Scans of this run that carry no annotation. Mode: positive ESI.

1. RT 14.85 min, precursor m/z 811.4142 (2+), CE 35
1165.5201|13  1164.4777|13  1065.5063|7
788.1776|17  737.5458|18  736.6678|100
722.6776|10  680.9167|8  680.1170|45
666.0952|13

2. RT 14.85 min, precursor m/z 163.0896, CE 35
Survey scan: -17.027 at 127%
153.9734|3  146.0722|97  145.0983|27
135.1495|11  133.0995|2  122.0714|3
118.9714|4  107.0788|100  101.1180|6
91.1245|4

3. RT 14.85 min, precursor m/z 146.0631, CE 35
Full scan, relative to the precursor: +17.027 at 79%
129.0720|100  101.0523|53  98.0893|29
81.0452|8

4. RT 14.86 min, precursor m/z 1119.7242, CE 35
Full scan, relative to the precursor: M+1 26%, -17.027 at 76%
1091.9673|50  1075.3221|60  1004.2721|100
990.3961|62  935.4667|67  544.5153|37

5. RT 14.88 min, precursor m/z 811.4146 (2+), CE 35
1165.5699|19  1164.4556|11  793.5743|12
788.2134|17  737.4787|29  736.6888|100
722.7327|11  680.9891|14  680.1389|51
666.1644|13

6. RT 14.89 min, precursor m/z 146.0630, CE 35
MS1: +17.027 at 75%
129.1286|100  117.0235|2  101.0624|51
98.0952|29  81.0864|8

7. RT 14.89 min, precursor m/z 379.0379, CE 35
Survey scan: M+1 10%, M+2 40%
310.9913|100  309.9816|34

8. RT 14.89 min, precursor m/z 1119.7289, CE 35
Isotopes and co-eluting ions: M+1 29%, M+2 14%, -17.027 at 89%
1101.5562|100  1074.5608|62  920.7555|84

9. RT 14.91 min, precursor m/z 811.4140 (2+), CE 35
1165.5266|19  1164.5063|16  788.1504|17
737.0093|100  736.3358|64  722.6312|15
681.0601|12  680.3729|43  679.7369|34
666.1564|15

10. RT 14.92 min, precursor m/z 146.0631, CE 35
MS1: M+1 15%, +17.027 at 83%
129.0514|100  117.1163|1  104.0682|1
101.0645|54  98.0865|27  87.0391|32

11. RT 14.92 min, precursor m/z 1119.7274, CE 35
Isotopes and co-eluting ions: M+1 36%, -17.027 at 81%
1092.7947|60  1091.6133|86  1013.6066|44
1008.9933|22  818.7573|100  813.3199|32
722.4020|52  654.5416|28  595.1984|13

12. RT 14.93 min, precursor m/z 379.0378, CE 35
311.0094|100  310.0005|29

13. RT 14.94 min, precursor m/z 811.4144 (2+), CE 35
1165.4945|18  1164.5087|13  794.0931|10
788.4895|24  737.4688|27  736.7111|100
722.7443|12  680.8972|19  680.1443|54
666.1525|13

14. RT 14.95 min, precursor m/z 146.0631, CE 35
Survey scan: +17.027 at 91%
129.0567|100  104.1389|1  101.0736|58
87.0801|34  81.0352|9

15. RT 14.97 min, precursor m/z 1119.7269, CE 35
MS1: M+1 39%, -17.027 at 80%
810.0729|32  777.2036|100  342.1468|48

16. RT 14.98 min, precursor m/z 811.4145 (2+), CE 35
1165.5648|14  1164.5054|7  1066.5795|7
793.6387|8  788.5992|20  736.8956|100
722.7778|12  681.0821|12  680.2082|40
666.1699|12

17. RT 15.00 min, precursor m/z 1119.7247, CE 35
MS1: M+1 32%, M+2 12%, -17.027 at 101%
1101.6068|64  1091.6060|43  1009.5463|25
1008.5624|100  921.6570|19  900.3384|24
569.1234|57  508.8935|56

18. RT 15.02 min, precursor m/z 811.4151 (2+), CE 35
1222.4843|7  1165.5957|13  1164.4690|12
788.1348|17  737.4839|26  736.6590|100
722.8510|15  680.5044|36  679.7763|18
666.3907|10

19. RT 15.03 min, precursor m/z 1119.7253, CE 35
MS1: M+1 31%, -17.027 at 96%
885.8210|100

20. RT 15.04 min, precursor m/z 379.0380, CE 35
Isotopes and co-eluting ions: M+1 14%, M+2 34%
310.9488|100  309.9968|30

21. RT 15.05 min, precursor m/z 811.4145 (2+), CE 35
1165.5732|12  1164.5208|7  1066.4280|6
789.0693|7  788.2613|14  736.8160|100
722.7509|11  680.9255|11  680.1671|40
666.5228|10

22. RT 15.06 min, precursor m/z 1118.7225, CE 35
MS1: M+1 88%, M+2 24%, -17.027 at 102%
517.1730|100

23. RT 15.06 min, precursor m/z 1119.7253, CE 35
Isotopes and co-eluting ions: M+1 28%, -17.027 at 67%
1102.0015|40  817.6437|39  785.5408|100

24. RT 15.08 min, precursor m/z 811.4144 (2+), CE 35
1165.5181|16  1164.4828|8  793.6807|12
788.7523|18  737.5244|28  736.7271|100
722.7627|13  680.5067|41  679.7853|13
666.1689|11

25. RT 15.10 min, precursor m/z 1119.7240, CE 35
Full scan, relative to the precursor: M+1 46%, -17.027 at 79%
1073.5258|100  916.4333|17  863.2578|91
599.7673|18

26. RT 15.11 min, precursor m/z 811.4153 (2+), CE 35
1165.5632|15  1164.4885|7  1066.5222|6
788.2859|18  736.9908|100  736.2651|23
722.7195|15  681.0593|8  680.2708|44
666.1377|14

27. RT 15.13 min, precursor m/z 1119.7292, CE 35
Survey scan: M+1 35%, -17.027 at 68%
1093.0413|29  1091.6541|12  1087.9642|100
1087.2551|31  963.1517|13  890.6571|24
877.6006|52  856.8867|7

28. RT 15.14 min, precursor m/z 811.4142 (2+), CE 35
1165.5669|12  1164.5730|15  789.0206|8
788.1743|18  737.3962|25  736.6134|100
722.6511|13  681.0643|9  680.1404|54
666.1717|13

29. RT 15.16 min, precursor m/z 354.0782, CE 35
336.0583|1  279.0594|12  225.0113|100
207.9861|14  177.0550|9  130.1239|4
122.1020|1

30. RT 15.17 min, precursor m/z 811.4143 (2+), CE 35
1165.5533|15  1164.5098|14  793.2191|9
788.1438|15  737.4898|23  736.6304|100
722.6703|10  680.9939|12  680.1082|47
666.1441|12

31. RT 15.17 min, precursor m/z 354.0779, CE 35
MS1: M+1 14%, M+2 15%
336.0222|2  279.0992|9  225.0161|100
207.9144|12  177.0735|8  130.0733|4

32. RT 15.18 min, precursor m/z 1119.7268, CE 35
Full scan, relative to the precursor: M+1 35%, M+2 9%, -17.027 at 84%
1026.0863|19  989.6609|100  854.6276|27
509.0457|91

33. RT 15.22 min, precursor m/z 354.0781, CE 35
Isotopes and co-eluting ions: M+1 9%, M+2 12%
336.0301|2  279.0748|11  260.9672|1
225.0168|100  207.9474|13  177.0922|8
130.0363|3

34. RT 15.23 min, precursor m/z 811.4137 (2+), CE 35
1165.5178|16  1164.5081|15  788.5259|16
787.8298|8  737.0224|100  736.3444|48
722.7095|15  680.9871|14  680.1254|57
666.1172|14

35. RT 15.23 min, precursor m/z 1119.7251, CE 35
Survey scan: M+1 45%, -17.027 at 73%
1103.1539|39  1093.0454|45  1091.8781|58
1087.6814|30  1032.0833|100  1002.4504|12
925.3500|30  895.5409|9  811.2203|32
519.4187|11

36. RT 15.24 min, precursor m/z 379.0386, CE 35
310.9770|100  309.9865|31

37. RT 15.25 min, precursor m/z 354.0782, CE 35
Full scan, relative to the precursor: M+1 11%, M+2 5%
336.0152|1  279.0004|11  261.0220|1
225.0134|100  207.9257|13  177.1102|8
130.0944|3  122.0122|1

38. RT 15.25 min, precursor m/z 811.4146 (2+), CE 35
1165.5645|12  1164.4916|14  788.5792|14
787.8488|7  737.4736|18  736.6306|100
722.6636|14  680.4699|39  679.7523|21
666.0812|12

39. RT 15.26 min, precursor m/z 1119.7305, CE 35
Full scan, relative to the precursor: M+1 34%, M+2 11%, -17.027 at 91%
1093.3723|100

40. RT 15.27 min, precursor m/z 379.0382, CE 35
310.9697|100  309.9891|33

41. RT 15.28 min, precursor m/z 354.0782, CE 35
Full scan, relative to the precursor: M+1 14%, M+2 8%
336.0655|2  278.9741|10  225.0429|100
207.9055|12  177.1749|8  130.1099|3

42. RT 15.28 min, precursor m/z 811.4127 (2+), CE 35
1165.5762|16  1164.5220|21  788.6094|18
787.7962|13  737.0521|100  736.3472|62
722.7137|17  680.9647|13  680.1027|66
666.0915|19

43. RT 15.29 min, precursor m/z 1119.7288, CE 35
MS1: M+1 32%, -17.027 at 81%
1026.3186|55  682.3707|100

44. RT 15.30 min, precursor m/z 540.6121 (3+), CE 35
736.4484|100  681.0193|15  679.8709|26
523.9392|14  522.9558|25  505.9564|26
503.1445|18  409.1614|36  405.4119|16
379.4711|16

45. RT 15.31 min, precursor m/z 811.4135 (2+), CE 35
1165.5596|16  1164.5303|20  793.1830|9
788.5425|23  736.9749|100  736.2630|48
722.7017|16  680.9489|14  680.1365|63
666.4707|11

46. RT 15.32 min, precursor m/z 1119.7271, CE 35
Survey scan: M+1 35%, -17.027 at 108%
828.8931|73  823.1703|100  736.4745|74
694.2502|82  450.1906|64

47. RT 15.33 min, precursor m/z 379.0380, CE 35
310.9640|100  309.9858|33

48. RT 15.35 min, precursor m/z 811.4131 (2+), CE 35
1165.5123|12  1164.4982|11  788.9853|7
788.2072|15  737.4892|23  736.6625|100
722.7017|10  680.9872|11  680.1365|50
666.1575|12

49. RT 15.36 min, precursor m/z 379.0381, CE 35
310.9490|100  310.0101|32

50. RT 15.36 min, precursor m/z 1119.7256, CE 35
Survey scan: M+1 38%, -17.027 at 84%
1091.5596|100  1087.1194|99  1083.2542|58
957.1521|51

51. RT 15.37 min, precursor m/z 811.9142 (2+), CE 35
1166.5975|15  1165.5742|21  793.6718|12
788.6473|31  737.6191|75  736.8038|100
728.2293|12  722.8569|11  680.4871|81
666.2048|13

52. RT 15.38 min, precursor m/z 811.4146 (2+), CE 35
1165.5864|17  1164.5125|9  793.6426|9
788.3987|20  737.4829|26  736.7366|100
722.9749|17  680.9373|14  680.1655|38
666.4457|11

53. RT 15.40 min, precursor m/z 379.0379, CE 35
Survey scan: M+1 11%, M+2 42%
310.9940|100  310.0158|33

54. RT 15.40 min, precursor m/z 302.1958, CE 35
260.8723|3  258.2068|1  246.0773|1
241.1357|3  184.2142|6  123.1450|35
102.1171|100

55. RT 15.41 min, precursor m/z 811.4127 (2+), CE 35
1165.6067|8  1164.5243|14  1065.4670|6
788.1395|18  737.5063|12  736.6395|100
722.6883|12  681.0045|11  680.1092|43
666.4913|7

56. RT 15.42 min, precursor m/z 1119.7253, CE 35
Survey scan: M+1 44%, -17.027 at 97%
1101.2988|60  990.3674|82  936.8419|100

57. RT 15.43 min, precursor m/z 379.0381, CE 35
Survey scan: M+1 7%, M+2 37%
310.9244|100  309.9034|31

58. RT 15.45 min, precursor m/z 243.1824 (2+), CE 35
425.4049|3  424.2916|13  303.2112|10
302.1867|100  124.1228|1  123.1712|24
103.1930|1  102.0898|37  84.1547|2
81.0887|3

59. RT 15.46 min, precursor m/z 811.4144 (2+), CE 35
1165.5203|12  1164.5283|10  794.0383|8
788.2000|14  737.4514|25  736.7161|100
722.7685|11  680.4326|37  679.7853|15
666.4893|12

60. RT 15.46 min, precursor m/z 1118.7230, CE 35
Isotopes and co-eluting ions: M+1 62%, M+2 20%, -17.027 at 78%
666.1081|100

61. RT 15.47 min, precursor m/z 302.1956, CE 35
241.0860|3  184.0914|5  128.1044|5
123.1587|36  102.1229|100

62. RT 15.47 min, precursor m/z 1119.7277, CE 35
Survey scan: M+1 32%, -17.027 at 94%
1046.5542|63  950.0054|41  856.4692|34
742.3293|28  661.9846|30  571.1068|100

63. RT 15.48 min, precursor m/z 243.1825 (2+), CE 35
425.4334|3  424.2671|13  303.2751|11
302.1736|100  202.0951|2  128.1370|2
123.1047|22  102.1373|35  84.1674|1
81.1534|2

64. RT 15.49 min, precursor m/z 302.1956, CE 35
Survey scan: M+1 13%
241.1360|3  184.1007|5  123.1134|32
102.1222|100

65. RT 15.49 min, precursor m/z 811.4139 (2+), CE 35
1165.5530|15  1164.5134|12  793.5784|10
788.1716|19  737.4647|24  736.6520|100
722.6899|13  681.0840|12  680.1656|50
666.5054|10

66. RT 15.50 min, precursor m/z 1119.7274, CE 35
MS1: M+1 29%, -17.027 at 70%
1092.7852|16  1091.8138|55  1087.3792|100
1062.5582|13  506.2205|15

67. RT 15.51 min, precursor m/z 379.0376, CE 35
310.9741|100  310.0404|39

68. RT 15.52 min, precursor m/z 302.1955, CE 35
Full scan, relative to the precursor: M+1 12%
241.0628|3  184.1508|5  128.1474|5
123.1295|37  102.1107|100

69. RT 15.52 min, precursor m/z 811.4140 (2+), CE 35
1165.5151|14  1164.5200|12  788.2802|17
737.4405|29  736.6972|100  722.6603|14
680.9639|14  680.1568|47  666.6192|12
665.9085|7

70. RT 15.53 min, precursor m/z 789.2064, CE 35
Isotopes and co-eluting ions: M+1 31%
771.0742|20  740.2310|12  737.4623|11
707.7831|14  694.0315|29  669.2801|11
626.9753|95  465.0658|100  446.8359|16
303.1776|73

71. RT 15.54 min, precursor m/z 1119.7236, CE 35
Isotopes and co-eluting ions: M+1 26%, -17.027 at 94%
1101.5237|10  1055.7865|58  921.1456|100
914.9791|41  654.5823|50  509.2807|20

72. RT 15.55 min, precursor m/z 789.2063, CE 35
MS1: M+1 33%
772.0214|17  771.1844|12  752.4142|14
658.9024|9  627.4995|14  626.8992|60
603.2148|19  465.0649|100  447.2428|10
303.1718|65

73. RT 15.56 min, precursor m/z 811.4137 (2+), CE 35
1165.5229|18  1164.5599|23  794.0943|9
788.2070|24  736.9959|100  736.3446|71
722.6161|17  680.5173|52  679.8250|37
666.1426|22

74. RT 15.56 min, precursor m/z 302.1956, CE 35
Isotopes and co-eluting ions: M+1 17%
260.8989|2  240.9043|4  184.0394|6
123.1631|36  102.0846|100

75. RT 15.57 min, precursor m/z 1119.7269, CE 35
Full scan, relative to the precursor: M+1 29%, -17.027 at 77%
1009.6951|26  948.8896|75  702.1425|32
666.3609|22  610.4609|100  511.2391|18
378.8216|36

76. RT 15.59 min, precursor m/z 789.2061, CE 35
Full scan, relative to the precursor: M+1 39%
771.1575|17  737.3004|8  688.5353|7
660.1309|5  626.9623|74  625.8816|4
609.0547|5  489.2286|6  465.0793|100
303.2466|85

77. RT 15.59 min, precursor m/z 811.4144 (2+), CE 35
1165.5422|19  1164.5304|17  794.0155|10
788.3412|32  737.1182|100  736.3885|86
722.6216|15  680.4751|62  679.8024|22
666.1406|17

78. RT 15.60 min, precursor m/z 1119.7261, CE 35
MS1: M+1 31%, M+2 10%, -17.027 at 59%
1100.9739|100  643.4468|12  621.5980|36

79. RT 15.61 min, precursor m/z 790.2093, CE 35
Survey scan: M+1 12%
773.1841|26  772.2548|100  771.5807|16
744.6230|16  715.3001|39  628.0399|65
466.0881|61  447.2352|34  398.7872|22
315.2912|15

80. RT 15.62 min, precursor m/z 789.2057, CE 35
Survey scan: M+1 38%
771.3845|86  764.7098|16  737.7259|55
692.5753|21  666.8904|39  631.3542|17
627.0707|90  607.5724|23  465.0406|100
303.1498|24

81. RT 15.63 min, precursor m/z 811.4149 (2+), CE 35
1165.5649|10  1164.5463|14  788.1701|19
737.4705|19  736.6382|100  723.0753|11
681.0537|7  680.1358|50  666.5771|12
665.8484|8

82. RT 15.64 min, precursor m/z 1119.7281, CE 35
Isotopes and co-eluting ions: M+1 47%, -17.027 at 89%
1091.8065|32  1013.8604|13  962.2961|47
930.6923|45  891.6752|46  854.5092|50
774.5811|14  754.4807|67  570.9554|100

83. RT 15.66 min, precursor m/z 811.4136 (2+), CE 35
1165.5884|14  1164.5457|16  793.7090|8
788.5209|17  737.5378|19  736.6274|100
722.6544|15  680.4926|35  679.8024|24
666.1978|12

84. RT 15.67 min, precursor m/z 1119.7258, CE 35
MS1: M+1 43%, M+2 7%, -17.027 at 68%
948.6646|100  653.0229|42  641.7698|80
494.5167|79  413.8804|32

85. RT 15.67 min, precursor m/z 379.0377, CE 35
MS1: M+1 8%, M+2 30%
310.9755|100  310.0132|38

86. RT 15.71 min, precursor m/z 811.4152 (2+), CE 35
1165.5432|17  1164.5114|9  1066.5531|8
788.3958|26  737.5419|22  736.7819|100
722.7434|13  681.0827|9  680.2395|42
666.1982|12

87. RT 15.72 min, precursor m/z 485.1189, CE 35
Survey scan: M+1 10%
467.0668|25  410.0755|35  356.0322|100
339.1235|4  322.1494|4  308.0663|10
281.0628|10  274.2082|3  256.2001|3
179.0847|8

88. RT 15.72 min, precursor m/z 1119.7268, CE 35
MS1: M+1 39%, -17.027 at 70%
1102.5859|96  1088.9575|61  911.3477|85
907.0385|100  667.5001|91  551.7294|80

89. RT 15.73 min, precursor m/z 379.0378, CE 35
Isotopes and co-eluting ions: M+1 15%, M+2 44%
310.9375|100  309.9098|29

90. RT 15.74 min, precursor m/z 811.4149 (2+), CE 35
1165.5840|14  1164.5649|15  788.6187|15
787.8712|10  737.4666|19  736.6417|100
722.7781|17  680.5045|35  679.8212|25
666.1312|9

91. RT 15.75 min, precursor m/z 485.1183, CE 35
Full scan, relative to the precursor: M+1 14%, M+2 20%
467.1554|22  410.1606|30  356.0921|100
339.1940|4  322.1336|3  308.0505|10
281.0945|8  256.2180|3  212.1283|2
179.1126|7

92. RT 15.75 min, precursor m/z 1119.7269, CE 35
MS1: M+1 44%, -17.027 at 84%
1092.2013|20  1026.6792|100  987.5881|68
957.1252|53  855.3052|77  609.4332|20
494.5222|51

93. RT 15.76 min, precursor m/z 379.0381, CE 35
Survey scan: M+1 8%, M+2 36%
310.9613|100  310.0461|39

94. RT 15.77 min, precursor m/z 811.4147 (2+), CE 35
1165.5837|11  1164.5447|15  788.5252|14
787.8709|10  737.4684|18  736.6089|100
722.6825|13  680.9974|9  680.0520|47
666.0855|13

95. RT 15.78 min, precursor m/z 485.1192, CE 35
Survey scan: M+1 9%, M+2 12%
467.0949|20  410.1073|28  356.0096|100
338.9976|6  321.9967|5  308.1957|8
281.0848|9  274.1877|3  179.1375|5
162.0062|3

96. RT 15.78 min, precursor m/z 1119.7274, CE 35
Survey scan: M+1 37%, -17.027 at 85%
1075.4696|60  1016.6250|25  708.1444|100
378.2507|13

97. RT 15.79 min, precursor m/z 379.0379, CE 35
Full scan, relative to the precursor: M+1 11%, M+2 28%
310.9763|100  310.0213|35

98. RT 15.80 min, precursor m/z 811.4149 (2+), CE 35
1165.4678|20  1164.4778|9  793.6593|8
788.3418|22  737.4568|31  736.7343|100
722.6929|13  681.0212|14  680.1954|49
666.3303|17

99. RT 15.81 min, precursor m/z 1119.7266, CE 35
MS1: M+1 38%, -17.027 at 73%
1101.6105|85  1031.7273|42  984.7969|100
855.4058|55

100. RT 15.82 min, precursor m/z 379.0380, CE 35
310.9686|100  310.0001|32

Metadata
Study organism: Brassica oleracea var. capitata
Acquired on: LTQ-FT (Thermo Fisher Scientific)
Run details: cultivar: K7-705; tissue: leaf; organism: Brassica oleracea var. capitata
Study: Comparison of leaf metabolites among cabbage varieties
